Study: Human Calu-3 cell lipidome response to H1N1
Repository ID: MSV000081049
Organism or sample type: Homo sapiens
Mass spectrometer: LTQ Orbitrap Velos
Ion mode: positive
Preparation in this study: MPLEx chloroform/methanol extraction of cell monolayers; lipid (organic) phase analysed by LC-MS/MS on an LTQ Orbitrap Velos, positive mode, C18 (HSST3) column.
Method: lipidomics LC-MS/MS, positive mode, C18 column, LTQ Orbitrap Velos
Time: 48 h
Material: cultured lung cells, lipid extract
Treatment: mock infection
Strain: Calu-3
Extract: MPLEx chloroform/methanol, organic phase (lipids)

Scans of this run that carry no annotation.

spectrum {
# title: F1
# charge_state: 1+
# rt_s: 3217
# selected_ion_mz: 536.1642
299.0615(100); 281.0509(84); 149.0448(68); 344.9765(34); 415.0368(34); 359.0282(16);
221.0843(14); 167.0554(14); 223.0636(12); 341.0178(11)
}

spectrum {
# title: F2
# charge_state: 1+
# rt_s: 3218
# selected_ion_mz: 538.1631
301.0587(100); 149.0447(98); 299.0611(90); 417.0340(89); 283.0479(83); 281.0507(77);
300.0617(43); 282.0510(35); 346.9733(31); 151.0415(27)
}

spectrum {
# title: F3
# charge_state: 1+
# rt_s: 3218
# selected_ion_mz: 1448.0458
724.5135(100); 364.2375(33); 946.8333(24); 744.5709(21); 704.6080(10); 361.3644(10);
583.5231(8); 706.6531(6); 742.6913(5); 758.7167(4)
}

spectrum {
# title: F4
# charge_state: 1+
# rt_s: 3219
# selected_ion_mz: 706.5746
266.2399(100); 184.0049(50); 420.3344(11); 402.3207(7); 663.5986(6); 268.3044(4);
583.5840(4); 561.5259(4); 582.6381(2); 185.0749(2)
}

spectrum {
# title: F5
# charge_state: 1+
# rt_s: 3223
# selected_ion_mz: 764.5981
184.0732(100); 186.0775(44); 185.0768(42); 187.0811(10); 124.9997(3); 146.9816(2);
705.4817(2); 188.0817(1); 127.0043(1)
}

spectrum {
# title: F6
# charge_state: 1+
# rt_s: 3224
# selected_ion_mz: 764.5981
184.0994(100); 185.1061(85); 705.5680(80); 186.0761(37); 499.8312(20); 744.3790(19);
187.0886(17); 584.9596(15); 626.4894(13); 443.4030(13)
}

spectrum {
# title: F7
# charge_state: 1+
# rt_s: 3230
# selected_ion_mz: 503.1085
149.0447(100); 299.0612(62); 281.0507(58); 344.9762(47); 415.0357(27); 167.0551(19);
221.0841(17); 359.0283(15); 326.9654(13); 341.0172(12)
}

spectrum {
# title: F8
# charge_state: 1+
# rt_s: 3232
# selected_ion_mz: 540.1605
301.0587(100); 283.0479(76); 419.0322(63); 149.0448(58); 151.0415(43); 303.0558(38);
285.0457(31); 302.0590(29); 281.0507(25); 284.0488(25)
}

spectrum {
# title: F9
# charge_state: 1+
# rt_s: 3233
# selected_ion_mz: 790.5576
731.5326(100); 550.4584(18); 649.5941(14); 585.6812(14); 747.3654(10); 578.4625(6);
620.4483(3)
}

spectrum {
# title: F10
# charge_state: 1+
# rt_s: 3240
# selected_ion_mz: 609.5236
279.2131(100); 305.2144(97); 591.6033(90); 307.3571(43); 257.1956(19); 291.9629(19);
283.1881(18); 245.0326(18); 219.0161(16); 287.2014(16)
}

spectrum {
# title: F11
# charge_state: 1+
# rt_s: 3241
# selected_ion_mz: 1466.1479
760.6023(100); 706.6520(96); 774.9617(53); 707.6281(19); 720.7455(12); 887.6702(11);
885.9445(11); 761.3106(9); 791.7733(9); 889.7101(9)
}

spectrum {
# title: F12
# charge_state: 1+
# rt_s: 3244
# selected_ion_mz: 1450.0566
744.6735(100); 706.7463(77); 745.6993(70); 760.7728(44); 690.6245(41); 707.7021(25);
691.5836(22); 732.6840(18); 761.8353(15); 760.1147(13)
}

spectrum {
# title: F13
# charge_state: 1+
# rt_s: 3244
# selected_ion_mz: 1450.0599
744.5840(100); 706.6763(78); 760.6353(48); 690.5781(43); 758.7346(26); 927.5575(11);
1391.3339(10); 732.6676(10); 718.8523(8); 943.7297(7)
}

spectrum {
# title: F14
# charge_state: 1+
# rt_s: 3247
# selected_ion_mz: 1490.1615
730.6379(100); 760.6315(91); 744.6351(83); 745.7066(76); 770.7205(32); 746.7672(25);
719.6604(23); 771.6985(23); 718.7372(23); 759.7158(16)
}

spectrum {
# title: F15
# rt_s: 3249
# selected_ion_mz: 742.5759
183.9347(100); 502.3561(38); 683.3705(26); 458.2557(16)
}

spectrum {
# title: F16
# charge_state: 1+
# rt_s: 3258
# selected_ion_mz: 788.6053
184.0121(100); 185.0040(25); 186.0319(11); 524.4638(2); 506.3717(1); 523.6262(1);
505.5340(1)
}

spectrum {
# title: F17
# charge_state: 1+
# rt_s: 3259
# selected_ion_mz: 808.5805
146.9817(100); 603.5342(22); 184.0731(19); 625.5159(17); 467.2532(7); 95.0856(6);
265.2522(6); 135.1168(4); 109.1013(4); 97.1012(4)
}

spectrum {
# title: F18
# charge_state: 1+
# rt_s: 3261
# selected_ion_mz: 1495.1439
760.6199(100); 734.5835(85); 761.6679(34); 774.6600(21); 735.7234(18); 748.6290(14);
917.6624(10); 787.6906(9); 1435.1526(8); 708.5868(8)
}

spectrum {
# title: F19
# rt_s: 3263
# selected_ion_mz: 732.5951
587.6764(100); 608.6161(84); 609.8274(43); 266.3201(31); 268.2901(19); 522.4323(18);
184.1756(18); 205.1449(14); 470.3510(12); 292.3568(11)
}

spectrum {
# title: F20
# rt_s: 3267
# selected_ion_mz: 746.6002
184.0943(100); 185.0861(22); 703.5543(7); 561.7901(6); 648.4911(3); 685.8300(3);
483.6945(2); 728.7567(2); 186.1049(2); 598.4095(1)
}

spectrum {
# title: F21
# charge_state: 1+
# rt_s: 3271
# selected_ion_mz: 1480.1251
719.6218(100); 718.6108(73); 761.6176(72); 760.6414(47); 693.6301(34); 720.6028(29);
692.5844(28); 787.7661(24); 762.7000(21); 786.8322(16)
}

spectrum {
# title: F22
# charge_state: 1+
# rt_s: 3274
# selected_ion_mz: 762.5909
183.9774(100); 184.9857(29); 185.9950(11); 378.3331(3); 385.3750(2); 577.7136(1);
497.5222(1)
}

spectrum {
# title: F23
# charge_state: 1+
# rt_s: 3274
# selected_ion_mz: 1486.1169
184.0727(100); 1297.9178(30); 1298.9158(11); 1263.6338(9); 451.2786(7); 464.2104(7);
1255.3812(7); 690.0750(6); 114.9988(6); 404.7480(6)
}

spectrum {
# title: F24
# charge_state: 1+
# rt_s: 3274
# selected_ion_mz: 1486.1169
768.7377(100); 718.6389(82); 744.6306(42); 742.7027(41); 716.6923(28); 770.3326(27);
782.7124(20); 653.5845(19); 691.6011(17); 1426.9968(15)
}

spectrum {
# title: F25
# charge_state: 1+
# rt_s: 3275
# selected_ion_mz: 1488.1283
744.7111(100); 770.6741(38); 718.6661(33); 732.7001(32); 768.7253(18); 783.0453(16);
927.9890(14); 1429.4574(14); 902.4633(13); 771.7991(12)
}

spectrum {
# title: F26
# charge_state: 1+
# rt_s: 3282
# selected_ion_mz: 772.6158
184.0391(100); 729.6130(13); 184.9891(10); 510.4485(8); 631.6963(7); 185.9186(6);
269.2451(5); 509.6669(5); 759.1997(3); 504.4169(3)
}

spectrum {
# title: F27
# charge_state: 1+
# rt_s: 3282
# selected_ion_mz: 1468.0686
762.7924(100); 706.6407(80); 734.7318(72); 761.5893(59); 577.5729(56); 732.6302(50);
749.6209(43); 1449.7633(41); 735.8470(41); 760.7051(29)
}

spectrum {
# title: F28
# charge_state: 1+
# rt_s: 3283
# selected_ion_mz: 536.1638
299.0612(100); 281.0507(92); 149.0447(70); 415.0361(36); 344.9761(30); 359.0280(17);
167.0552(14); 221.0840(13); 341.0172(11); 223.0631(11)
}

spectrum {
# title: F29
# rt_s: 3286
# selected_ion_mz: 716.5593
377.2992(100); 349.3302(27); 673.4218(25); 433.3017(23); 269.2229(21); 697.2748(19);
534.2007(8); 468.0528(6)
}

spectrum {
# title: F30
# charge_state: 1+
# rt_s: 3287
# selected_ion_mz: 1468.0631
735.6400(100); 708.5015(37); 720.7010(25); 723.4822(23); 884.6665(22); 578.3337(21);
707.7070(17); 748.8767(13); 738.5347(10); 709.4979(10)
}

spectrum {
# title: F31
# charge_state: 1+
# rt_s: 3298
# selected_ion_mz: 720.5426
579.6572(100); 184.0555(94); 185.0822(23); 577.6682(14); 578.6967(11); 186.0096(9);
537.5626(2); 548.5125(1); 464.3203(1); 613.4302(1)
}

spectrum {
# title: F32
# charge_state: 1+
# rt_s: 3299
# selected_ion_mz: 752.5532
693.6155(100); 733.5381(87); 383.2913(77); 365.2806(69); 653.5403(65); 629.5839(54);
734.5548(52); 388.3788(52); 627.5785(45); 323.3320(35)
}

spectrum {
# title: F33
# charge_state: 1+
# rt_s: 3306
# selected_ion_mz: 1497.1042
736.6722(100); 762.6848(93); 761.7493(77); 735.6345(70); 734.6044(67); 763.6957(55);
750.9441(48); 760.5695(46); 605.5663(39); 752.6274(39)
}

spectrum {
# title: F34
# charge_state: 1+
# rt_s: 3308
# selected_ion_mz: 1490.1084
184.0730(100); 604.5349(18); 603.5289(16); 1297.4692(12); 605.5339(5); 936.7537(4);
880.9561(4); 1099.3785(4); 868.7169(3); 1343.1918(3)
}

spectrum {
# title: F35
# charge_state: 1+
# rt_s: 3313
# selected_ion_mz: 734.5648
184.1313(100); 610.5684(16); 267.2998(11); 185.0494(9); 496.6872(5); 585.5027(2);
318.0217(1)
}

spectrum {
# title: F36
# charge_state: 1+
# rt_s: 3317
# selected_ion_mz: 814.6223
183.9961(100); 185.0487(27); 438.1537(7); 186.1602(7); 445.1193(4); 302.9074(3);
796.8062(2); 755.8826(2)
}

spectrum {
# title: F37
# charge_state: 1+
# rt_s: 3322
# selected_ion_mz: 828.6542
769.6454(100); 184.0684(65); 643.5771(58); 490.3873(31); 792.7423(24); 323.2627(23);
503.5330(22); 784.6940(18); 421.3461(16); 687.6996(16)
}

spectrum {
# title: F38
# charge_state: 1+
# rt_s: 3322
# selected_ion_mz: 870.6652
810.5966(100); 844.1832(68); 589.3547(60); 586.5466(58); 184.1325(54); 268.0201(39);
852.4374(30); 614.3391(29); 514.5821(28); 588.6129(23)
}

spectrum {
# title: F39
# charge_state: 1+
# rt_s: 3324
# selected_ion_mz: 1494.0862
734.6493(100); 761.6069(92); 735.6188(81); 760.6429(60); 762.7505(52); 733.7412(24);
736.6871(23); 775.8967(13); 1436.2775(13); 749.6884(12)
}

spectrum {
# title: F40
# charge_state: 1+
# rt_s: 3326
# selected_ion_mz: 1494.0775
760.5455(100); 734.6715(97); 733.6619(66); 761.5819(57); 732.5737(34); 735.6084(28);
774.7329(26); 775.6810(25); 762.6885(25); 1435.2258(15)
}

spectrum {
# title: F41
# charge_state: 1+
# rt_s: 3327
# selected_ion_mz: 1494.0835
733.6342(100); 760.5911(81); 732.5862(74); 734.6132(50); 761.5995(45); 774.5896(20);
775.7035(18); 706.6887(14); 707.6693(14); 747.7366(12)
}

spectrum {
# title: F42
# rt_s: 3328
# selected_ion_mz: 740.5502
681.6224(100); 616.8618(79); 455.1270(72); 456.4589(67); 674.5471(52); 599.5547(50);
682.4592(33); 469.4469(18); 697.7915(15); 460.3816(12)
}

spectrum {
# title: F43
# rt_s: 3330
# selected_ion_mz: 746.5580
605.5955(100); 604.6316(31); 184.0255(24); 603.6519(9); 185.0227(3); 186.0993(1)
}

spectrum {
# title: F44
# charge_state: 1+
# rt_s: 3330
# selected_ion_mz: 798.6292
183.9890(100); 739.4224(31); 755.6715(21); 185.0123(20); 186.0398(9); 507.4319(6);
657.6782(4); 656.8853(4); 412.2840(3); 675.7169(3)
}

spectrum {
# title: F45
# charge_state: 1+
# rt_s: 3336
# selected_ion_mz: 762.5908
184.0107(100); 185.0704(37); 186.0728(19); 719.8086(6); 385.4330(3); 621.4839(2);
682.4539(1); 539.5876(1); 422.4563(1); 744.4761(1)
}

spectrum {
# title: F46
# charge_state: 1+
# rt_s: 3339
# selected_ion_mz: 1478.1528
718.6339(100); 760.6606(98); 759.6968(23); 758.6767(23); 732.6770(22); 774.6837(16);
719.6494(13); 733.6677(12); 744.6705(9); 943.8136(8)
}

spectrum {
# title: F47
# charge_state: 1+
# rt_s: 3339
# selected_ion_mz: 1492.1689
774.6479(100); 718.5922(83); 775.6420(35); 732.6367(34); 719.5840(28); 788.6376(15);
760.6562(15); 733.6100(12); 957.6691(9); 744.5420(6)
}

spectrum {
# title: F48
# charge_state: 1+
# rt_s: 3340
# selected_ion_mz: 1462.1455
744.6558(100); 718.6339(90); 758.6764(13); 732.6104(13); 901.7885(7); 927.7059(7);
1403.2579(5); 577.5900(2); 478.4324(1); 803.8534(1)
}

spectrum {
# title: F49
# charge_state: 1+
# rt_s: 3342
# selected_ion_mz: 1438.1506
719.6313(100); 718.6323(99); 720.6104(34); 733.7203(14); 732.6371(14); 902.6699(8);
901.6869(7); 734.6894(4); 1378.1526(4); 1379.1812(3)
}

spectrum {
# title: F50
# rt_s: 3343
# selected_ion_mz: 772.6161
183.9908(100); 631.9845(23); 729.5468(18); 185.9485(16); 738.3568(13); 463.3611(7);
712.5348(6); 185.1081(4)
}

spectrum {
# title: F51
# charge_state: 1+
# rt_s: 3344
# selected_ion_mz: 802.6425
184.0856(100); 802.6476(65); 186.0721(50); 744.8032(29); 506.3806(27); 464.3640(20);
798.7094(17); 604.4198(15); 185.1113(14); 563.1137(10)
}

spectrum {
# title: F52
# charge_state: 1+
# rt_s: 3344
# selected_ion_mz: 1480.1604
760.6777(100); 761.6390(92); 719.6442(84); 718.5957(83); 720.6970(70); 762.5851(20);
759.7125(19); 774.7017(18); 735.7102(17); 1420.1414(16)
}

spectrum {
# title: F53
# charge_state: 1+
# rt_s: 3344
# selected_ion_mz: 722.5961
184.0730(100); 185.0767(25); 186.0773(12); 124.9997(3); 104.1069(1)
}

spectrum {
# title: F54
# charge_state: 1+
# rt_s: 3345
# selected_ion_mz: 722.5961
183.9925(100); 184.9979(29); 186.0428(11); 479.3960(2); 480.4897(1); 528.6364(1)
}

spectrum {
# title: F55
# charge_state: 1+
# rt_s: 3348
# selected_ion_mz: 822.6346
763.5776(100); 639.5521(24); 540.3074(15); 185.0527(9); 788.6296(9); 501.4090(8);
184.1256(8); 491.9451(8); 478.6600(3); 810.5122(3)
}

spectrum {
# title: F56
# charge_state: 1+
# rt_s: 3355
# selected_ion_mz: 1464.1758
720.6080(100); 744.6337(72); 758.6454(15); 718.6207(14); 745.6287(12); 719.6104(11);
734.6499(10); 927.6609(10); 746.5924(7); 903.6732(5)
}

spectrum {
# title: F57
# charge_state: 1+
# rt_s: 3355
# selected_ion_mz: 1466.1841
720.6936(100); 721.6591(80); 745.6643(57); 744.6802(46); 746.6645(45); 722.6534(18);
734.7079(13); 759.6793(12); 735.6912(11); 758.6814(9)
}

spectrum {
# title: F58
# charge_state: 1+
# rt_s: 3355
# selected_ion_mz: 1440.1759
720.6492(100); 734.6822(15); 721.6847(12); 903.6754(8); 719.6306(8); 718.6357(7);
1381.2705(3); 722.6678(3); 805.6526(2); 735.5992(2)
}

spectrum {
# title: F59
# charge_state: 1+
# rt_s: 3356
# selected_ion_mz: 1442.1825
721.6622(100); 720.6810(86); 722.6470(27); 735.6851(16); 734.7084(13); 904.7529(10);
903.7521(8); 736.6700(4); 1382.2963(4); 905.6914(3)
}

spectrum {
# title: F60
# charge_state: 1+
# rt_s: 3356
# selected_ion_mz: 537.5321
281.3454(100); 297.2576(61); 169.2137(30); 299.3157(24); 137.1053(16); 257.3247(13)
}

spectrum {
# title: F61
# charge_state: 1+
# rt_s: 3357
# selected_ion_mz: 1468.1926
721.6572(100); 747.6559(95); 720.6516(70); 746.6758(70); 722.6810(46); 748.6523(37);
735.7252(17); 761.6489(15); 760.6901(11); 734.7828(10)
}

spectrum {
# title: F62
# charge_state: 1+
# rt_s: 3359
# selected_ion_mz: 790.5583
184.0729(100); 185.0767(12); 186.0773(11); 605.5495(6); 649.5154(6); 124.9987(2);
387.2859(2); 164.0084(2); 106.8904(2); 399.0228(2)
}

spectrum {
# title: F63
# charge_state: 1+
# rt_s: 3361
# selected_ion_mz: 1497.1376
1138.9906(100); 1138.0635(80); 1126.3944(38); 1139.7891(26); 1218.1610(25); 1125.5034(24);
1113.4591(23); 1124.6143(23); 778.5645(17); 1123.4080(15)
}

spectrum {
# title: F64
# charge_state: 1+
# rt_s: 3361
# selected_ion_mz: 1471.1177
184.0728(100); 185.0766(23); 186.0774(14); 124.9997(3); 187.0813(2); 198.0876(2);
1298.4332(2); 98.9834(1); 1297.0303(1); 104.1069(1)
}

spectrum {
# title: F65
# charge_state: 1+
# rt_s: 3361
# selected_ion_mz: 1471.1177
722.6347(100); 748.6629(96); 749.6417(76); 721.6298(66); 747.6584(57); 723.6522(55);
750.6558(39); 746.5938(34); 724.6520(30); 1411.3014(24)
}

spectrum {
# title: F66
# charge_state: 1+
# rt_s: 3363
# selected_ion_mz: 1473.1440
720.6726(100); 1112.4054(97); 721.7285(74); 747.7031(31); 724.6448(27); 1100.0206(24);
722.6104(23); 604.4835(20); 905.7957(19); 748.5560(16)
}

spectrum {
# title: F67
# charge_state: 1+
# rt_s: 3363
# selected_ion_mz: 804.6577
184.0730(100); 185.0766(24); 186.0774(15); 153.1591(4); 669.6038(3); 469.5170(3);
770.4752(3); 294.7844(3); 255.2965(3); 485.4934(3)
}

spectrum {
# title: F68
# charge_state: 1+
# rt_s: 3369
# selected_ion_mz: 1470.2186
184.0731(100); 185.0767(23); 186.0775(11); 124.9999(3); 1297.6115(1); 198.0896(1);
748.6110(1); 98.9843(1); 104.1070(1)
}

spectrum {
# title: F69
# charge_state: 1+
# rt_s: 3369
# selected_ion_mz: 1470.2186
748.6397(100); 747.7222(90); 722.7266(72); 721.6406(68); 749.6692(53); 723.6630(44);
746.7031(28); 720.5992(26); 735.7781(22); 750.6888(18)
}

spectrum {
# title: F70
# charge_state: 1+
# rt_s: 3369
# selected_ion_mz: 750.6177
184.0730(100); 186.0774(47); 185.0767(44); 187.0811(10); 124.9995(3); 104.1071(2);
188.0815(1)
}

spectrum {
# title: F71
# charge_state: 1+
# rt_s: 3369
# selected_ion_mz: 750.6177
184.0221(100); 185.0898(62); 186.1034(58); 390.3460(27); 187.0509(9); 653.6006(9);
364.2758(8); 609.6546(5); 361.2589(5); 188.0526(3)
}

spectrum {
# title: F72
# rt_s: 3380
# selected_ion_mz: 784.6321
725.4927(100); 198.1155(81); 184.1263(59); 660.8925(29); 320.2097(15); 601.5299(15);
638.7637(9); 661.5042(7); 502.3190(6); 600.5676(6)
}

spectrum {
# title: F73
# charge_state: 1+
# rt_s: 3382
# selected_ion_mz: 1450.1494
746.8569(100); 747.7840(79); 748.7704(49); 744.5519(9); 537.5996(8); 703.8235(8);
745.8505(7); 970.3066(7); 929.4891(7); 930.4548(7)
}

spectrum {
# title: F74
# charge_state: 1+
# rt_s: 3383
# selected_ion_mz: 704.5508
340.2923(100); 341.2955(64); 339.2890(59); 365.2643(14); 184.0730(13); 364.2610(10);
366.2661(9); 267.2870(7); 266.2834(7); 95.0856(5)
}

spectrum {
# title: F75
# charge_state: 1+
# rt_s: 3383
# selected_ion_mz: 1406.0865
703.5775(100); 702.6591(65); 704.6709(53); 364.3292(34); 926.8552(28); 365.2625(22);
562.6588(14); 925.8790(13); 340.4016(12); 563.6350(11)
}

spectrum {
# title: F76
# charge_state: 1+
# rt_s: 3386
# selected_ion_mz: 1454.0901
753.7701(100); 752.6383(77); 721.7504(68); 702.5652(55); 925.7061(43); 720.8271(43);
1394.9915(38); 393.4564(35); 363.3372(29); 708.3805(27)
}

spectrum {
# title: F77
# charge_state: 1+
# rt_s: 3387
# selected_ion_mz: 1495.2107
747.6667(100); 748.6588(92); 746.6734(44); 749.7173(29); 761.6806(16); 762.6711(15);
931.7854(8); 930.7197(8); 1436.1937(6); 760.6130(6)
}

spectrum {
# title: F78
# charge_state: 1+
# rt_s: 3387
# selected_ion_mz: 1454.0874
752.4571(100); 747.7208(85); 720.5417(59); 364.2603(50); 734.5867(31); 611.5923(26);
732.6798(26); 974.8213(23); 392.2866(23); 707.8565(23)
}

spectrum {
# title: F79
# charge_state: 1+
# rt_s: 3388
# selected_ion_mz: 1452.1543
720.5483(100); 746.6044(74); 732.7169(68); 706.6453(60); 760.7535(26); 748.5082(15);
733.6133(12); 915.6619(12); 734.6661(11); 750.6924(8)
}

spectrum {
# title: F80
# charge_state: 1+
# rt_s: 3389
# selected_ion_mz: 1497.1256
184.0730(100); 185.0766(25); 186.0775(15); 124.9998(4); 1298.1161(2); 1263.7998(2);
187.0814(2); 104.1074(2); 198.0886(2); 1264.0984(1)
}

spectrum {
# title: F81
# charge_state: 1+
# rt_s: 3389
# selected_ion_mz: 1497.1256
748.6819(100); 749.6633(84); 747.7189(65); 750.6709(35); 746.6785(24); 762.6928(19);
763.8187(15); 761.7140(11); 932.8518(8); 931.8038(7)
}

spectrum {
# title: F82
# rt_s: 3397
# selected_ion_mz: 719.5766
184.1373(100); 578.7045(66); 409.2479(11)
}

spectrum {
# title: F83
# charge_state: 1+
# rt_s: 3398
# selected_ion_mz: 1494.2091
747.6495(100); 746.6633(85); 748.6372(21); 761.6276(16); 760.6790(13); 930.6929(10);
929.6990(7); 1434.3176(5); 762.6893(3); 931.7371(2)
}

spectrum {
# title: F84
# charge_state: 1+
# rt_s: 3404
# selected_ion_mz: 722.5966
184.0730(100); 185.0767(24); 186.0774(10); 124.9997(2); 104.1070(1)
}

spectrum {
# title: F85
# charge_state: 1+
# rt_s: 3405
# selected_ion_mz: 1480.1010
746.6085(100); 747.6456(54); 734.7068(42); 720.7160(40); 760.6147(35); 752.6097(34);
733.6219(31); 732.6401(26); 748.6872(17); 728.5953(15)
}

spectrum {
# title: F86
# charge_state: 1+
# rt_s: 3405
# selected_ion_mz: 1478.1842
746.6067(100); 732.6682(83); 772.7404(22); 760.8083(17); 747.5850(13); 929.7068(9);
758.7019(8); 1419.3241(7); 706.9629(6); 745.7222(6)
}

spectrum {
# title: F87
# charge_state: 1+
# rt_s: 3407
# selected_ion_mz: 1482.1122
746.7767(100); 735.6870(94); 747.7565(94); 734.6809(84); 761.6777(60); 720.7692(56);
748.7244(55); 721.6451(54); 760.6323(50); 930.7007(27)
}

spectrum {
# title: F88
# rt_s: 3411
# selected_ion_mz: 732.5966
634.5947(100); 464.4020(20); 463.2961(19); 635.4824(11); 184.0461(11); 612.6080(11);
492.5449(6); 594.6682(4); 292.2668(3); 267.2603(3)
}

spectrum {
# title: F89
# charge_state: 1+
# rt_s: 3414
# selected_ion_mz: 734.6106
734.6007(100); 294.3378(86); 295.3269(12); 296.3366(5); 448.4787(4); 691.7220(1);
692.6990(1); 449.3576(1); 580.7188(1); 430.4415(1)
}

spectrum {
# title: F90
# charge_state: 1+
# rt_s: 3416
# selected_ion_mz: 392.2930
294.3166(100); 392.2935(98); 295.3197(19)
}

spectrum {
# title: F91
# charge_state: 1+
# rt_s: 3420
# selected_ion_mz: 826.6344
184.1191(100); 783.8776(19); 564.4072(12); 186.0508(6); 703.8817(5); 714.9701(3);
663.5127(2)
}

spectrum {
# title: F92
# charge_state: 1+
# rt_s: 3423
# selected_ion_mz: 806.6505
262.2527(100); 184.0731(97); 264.2682(24); 250.2526(17); 358.1696(16); 359.1731(13);
626.5865(13); 280.2632(9); 747.5297(9); 146.9817(8)
}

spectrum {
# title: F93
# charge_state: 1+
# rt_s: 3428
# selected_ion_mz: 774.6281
184.0280(100); 185.0088(25); 731.5383(23); 186.1095(10); 633.6393(6); 651.6197(5);
414.1978(2); 510.4756(1)
}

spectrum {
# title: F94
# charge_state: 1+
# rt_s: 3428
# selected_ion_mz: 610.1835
355.0699(100); 285.0095(45); 221.0842(38); 149.0448(25); 299.0613(23); 281.0509(20);
400.9843(16); 239.0948(16); 415.0367(9); 418.9948(9)
}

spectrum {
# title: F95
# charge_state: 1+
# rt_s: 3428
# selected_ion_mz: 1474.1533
746.6005(100); 629.6783(32); 772.7746(29); 771.6837(29); 753.5977(24); 770.6710(20);
581.5684(16); 721.7469(15); 630.7449(14); 744.9645(13)
}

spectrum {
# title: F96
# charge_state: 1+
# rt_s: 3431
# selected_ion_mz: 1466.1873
746.6299(100); 720.6420(86); 734.6790(16); 760.6566(14); 747.6859(12); 719.7438(11);
929.7168(10); 903.5524(7); 718.6176(7); 745.7590(6)
}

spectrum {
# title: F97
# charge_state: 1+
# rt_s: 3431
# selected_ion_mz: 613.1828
358.0678(100); 357.0673(98); 356.0703(82); 149.0447(56); 287.0065(52); 221.0841(47);
286.0097(46); 285.0093(43); 355.0699(41); 222.0849(36)
}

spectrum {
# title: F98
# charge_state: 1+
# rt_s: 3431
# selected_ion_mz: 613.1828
358.0473(100); 357.0682(94); 356.0517(72); 355.0660(37); 580.2096(14); 596.0845(7);
374.1795(7); 373.1261(5); 281.9994(5); 283.0106(5)
}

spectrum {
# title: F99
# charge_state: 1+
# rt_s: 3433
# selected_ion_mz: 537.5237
281.3120(100); 263.2258(36); 155.1935(23); 113.0638(21); 225.2530(17); 239.2347(14);
297.2707(13); 165.1525(7); 153.0891(5); 327.2792(4)
}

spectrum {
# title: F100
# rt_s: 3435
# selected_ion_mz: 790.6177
183.9979(100); 185.0728(29); 605.6282(14); 186.0534(8); 772.6338(3); 649.5195(3);
406.3925(3); 747.6013(2); 667.6832(2); 498.4682(2)
}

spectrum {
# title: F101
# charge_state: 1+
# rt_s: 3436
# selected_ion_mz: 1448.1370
720.5922(100); 728.6587(84); 579.7385(72); 392.3615(47); 746.7026(33); 587.6399(21);
970.7002(18); 969.0336(16); 807.7288(14); 684.5159(14)
}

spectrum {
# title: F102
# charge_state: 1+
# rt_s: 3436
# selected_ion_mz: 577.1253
558.6569(100); 560.5192(87); 559.7276(47); 238.1850(43); 221.0952(41); 502.5818(32);
266.7501(32); 135.1503(27); 503.3790(25); 252.2626(24)
}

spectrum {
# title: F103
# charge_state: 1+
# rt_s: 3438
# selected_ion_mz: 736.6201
184.0731(100); 185.0768(26); 186.0775(10); 295.3190(2); 124.9997(2); 146.9821(2)
}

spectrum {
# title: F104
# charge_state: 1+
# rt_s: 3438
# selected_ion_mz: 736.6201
557.5953(100); 184.0168(52); 556.6254(50); 539.5424(28); 555.5847(27); 185.0228(20);
538.5651(17); 612.5942(7); 186.0804(7); 590.7260(6)
}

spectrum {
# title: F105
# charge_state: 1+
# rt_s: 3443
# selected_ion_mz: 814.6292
184.0431(100); 755.8643(16); 383.4118(8); 669.7019(7); 673.8291(7); 691.5304(5);
480.4129(5); 439.5359(4); 372.8307(3); 753.9618(3)
}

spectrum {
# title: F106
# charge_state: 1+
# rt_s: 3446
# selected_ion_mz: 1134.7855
264.1841(100); 1117.3771(97); 630.5994(69); 768.6802(68); 890.5750(54); 769.9819(54);
466.7960(35); 945.9656(31); 941.9717(31); 389.4771(30)
}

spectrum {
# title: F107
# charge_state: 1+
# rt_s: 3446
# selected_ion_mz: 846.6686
787.6516(100); 705.5847(83); 786.6154(38); 184.0803(29); 846.6588(16); 661.7816(13);
464.4099(12); 663.9568(9); 564.2969(8); 828.6672(7)
}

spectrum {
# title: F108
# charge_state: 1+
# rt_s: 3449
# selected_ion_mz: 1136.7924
1118.9406(100); 1120.8258(49); 1093.0453(45); 631.7734(42); 1076.8931(40); 498.5990(37);
1061.4456(35); 279.1855(20); 1120.2151(17); 499.9301(16)
}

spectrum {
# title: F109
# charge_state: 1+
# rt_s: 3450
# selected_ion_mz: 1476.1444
606.5890(100); 605.5436(59); 747.5837(54); 729.5858(47); 607.5753(46); 746.5716(46);
730.6405(27); 728.5543(21); 589.6675(19); 392.3906(19)
}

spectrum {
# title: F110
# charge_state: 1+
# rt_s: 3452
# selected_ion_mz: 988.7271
825.4917(100); 507.5193(88); 640.6162(23); 527.1028(20); 331.0823(20); 384.8682(19);
780.5701(12); 753.2561(11)
}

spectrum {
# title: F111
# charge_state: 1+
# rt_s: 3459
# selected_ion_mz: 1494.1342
747.6613(100); 746.6630(91); 606.6342(43); 748.7072(28); 605.7060(21); 607.6801(19);
721.7134(16); 773.7073(16); 772.6914(15); 720.6263(14)
}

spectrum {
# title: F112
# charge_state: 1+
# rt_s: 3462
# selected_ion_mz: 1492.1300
746.5740(100); 605.5758(43); 772.6593(27); 720.7144(19); 760.7692(12); 929.7981(10);
1433.2859(9); 747.6895(7); 744.5929(5); 734.7638(3)
}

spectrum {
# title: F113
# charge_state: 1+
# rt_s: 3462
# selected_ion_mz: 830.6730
830.6736(100); 771.6190(33); 184.0566(26); 444.2813(10); 491.3036(9); 490.1964(8);
772.5454(8); 787.5060(7); 492.3510(7); 606.2668(6)
}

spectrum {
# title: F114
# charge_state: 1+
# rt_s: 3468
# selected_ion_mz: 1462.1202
184.0728(100); 1263.3005(14); 1298.5997(12); 1351.1876(8); 519.3683(8); 124.9979(7);
1272.1470(6); 760.3627(6); 1256.6941(6); 1061.5542(6)
}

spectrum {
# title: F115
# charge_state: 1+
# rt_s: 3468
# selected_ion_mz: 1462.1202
605.6837(100); 746.6647(52); 716.7036(40); 744.7253(18); 982.8894(13); 718.6073(10);
772.6824(9); 690.7565(7); 378.3880(7); 339.3357(4)
}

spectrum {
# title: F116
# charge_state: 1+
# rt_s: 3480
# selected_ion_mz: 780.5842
721.6245(100); 709.8436(20); 361.2419(17); 512.2067(16); 521.3422(16); 699.9651(15);
199.7883(12)
}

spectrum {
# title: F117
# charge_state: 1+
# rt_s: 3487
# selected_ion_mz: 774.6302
184.0220(100); 185.0412(28); 633.5605(10); 186.0212(9); 731.6521(3); 512.6630(1);
632.6221(1)
}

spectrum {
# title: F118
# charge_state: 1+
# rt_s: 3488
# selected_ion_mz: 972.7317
262.2528(100); 263.2558(73); 264.2696(34); 184.0733(32); 630.6066(23); 250.2524(20);
632.6207(11); 251.2577(10); 629.6047(9); 280.2613(9)
}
